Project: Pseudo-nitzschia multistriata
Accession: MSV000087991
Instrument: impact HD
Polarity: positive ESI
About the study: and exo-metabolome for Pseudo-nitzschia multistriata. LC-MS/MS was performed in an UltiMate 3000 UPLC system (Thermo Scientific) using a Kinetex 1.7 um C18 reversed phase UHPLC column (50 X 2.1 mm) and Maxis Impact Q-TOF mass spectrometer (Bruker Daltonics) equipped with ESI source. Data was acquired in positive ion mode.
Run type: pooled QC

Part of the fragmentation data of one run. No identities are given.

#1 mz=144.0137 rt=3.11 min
91.010,"3"
98.986,"4"
111.981,"23"
112.990,"100"
119.985,"3"
121.927,"3"
126.001,"24"
127.003,"3"
144.014,"23"

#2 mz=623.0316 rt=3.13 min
269.920,"4"
274.914,"4"
287.932,"5"
289.926,"5"
329.945,"4"
331.940,"9"
351.949,"9"
353.943,"4"
393.960,"21"
413.969,"11"
415.964,"13"
455.981,"17"
457.977,"6"
475.988,"21"
477.983,"36"
478.982,"4"
540.003,"97"
541.008,"13"
558.014,"33"
559.017,"5"
623.031,"100"

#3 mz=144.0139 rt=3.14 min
71.954,"4"
84.965,"5"
91.011,"4"
98.986,"5"
111.983,"49"
112.990,"100"
113.994,"16"
114.983,"6"
126.000,"30"
127.000,"4"
127.997,"5"
130.041,"5"
144.015,"49"

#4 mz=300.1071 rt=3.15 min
93.028,"6"
95.041,"3"
105.028,"3"
109.025,"5"
119.049,"4"
121.063,"3"
123.049,"3"
123.080,"3"
126.019,"3"
163.084,"3"
184.088,"7"
212.084,"20"
213.086,"5"
268.077,"100"
269.079,"21"
286.089,"13"

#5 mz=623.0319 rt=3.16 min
289.926,"5"
331.939,"11"
351.946,"7"
353.945,"5"
373.956,"4"
393.961,"19"
413.968,"11"
415.964,"11"
455.981,"17"
457.978,"5"
475.988,"20"
477.983,"33"
540.002,"96"
541.005,"9"
558.014,"27"
623.032,"100"

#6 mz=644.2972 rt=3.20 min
268.078,"60"
269.082,"10"
286.091,"9"
314.124,"18"
315.128,"3"
336.107,"100"
342.105,"4"

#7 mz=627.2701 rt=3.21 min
179.038,"2"
209.091,"3"
268.078,"31"
269.077,"7"
286.087,"4"
287.098,"4"
313.117,"35"
313.163,"2"
313.218,"3"
314.118,"14"
319.189,"3"
336.107,"100"
337.108,"28"
338.109,"7"
479.979,"2"
542.004,"6"
559.039,"2"
622.046,"4"
623.036,"4"
624.034,"55"
625.042,"10"

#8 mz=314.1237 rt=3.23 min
184.084,"5"
212.082,"12"
268.078,"100"
269.081,"15"
286.090,"16"
287.094,"3"

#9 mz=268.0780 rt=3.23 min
109.061,"6"
156.048,"4"
184.084,"100"
185.088,"14"
196.087,"4"
212.082,"66"
213.087,"11"
240.083,"2"
241.048,"3"
268.078,"90"

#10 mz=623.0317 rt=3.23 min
289.926,"6"
290.910,"4"
331.939,"8"
336.107,"23"
337.110,"4"
351.947,"7"
353.944,"4"
373.953,"5"
393.961,"19"
413.968,"12"
415.965,"11"
455.980,"15"
457.977,"6"
475.989,"18"
477.984,"35"
540.003,"88"
541.003,"10"
558.014,"31"
623.032,"100"

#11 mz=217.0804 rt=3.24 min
91.010,"7"
131.038,"4"
132.040,"3"
133.016,"8"
144.046,"16"
146.029,"4"
146.942,"4"
147.034,"6"
150.934,"3"
151.907,"3"
156.053,"4"
157.070,"3"
160.043,"3"
161.051,"3"
162.060,"100"
163.066,"10"
170.065,"8"
171.074,"7"
172.082,"16"
188.045,"8"
188.080,"27"
189.087,"28"
190.058,"68"
190.095,"13"
191.061,"5"
212.080,"4"
217.080,"16"

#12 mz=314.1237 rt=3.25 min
184.084,"5"
212.082,"11"
213.087,"2"
268.078,"100"
269.081,"15"
270.084,"2"
286.090,"16"
287.093,"3"
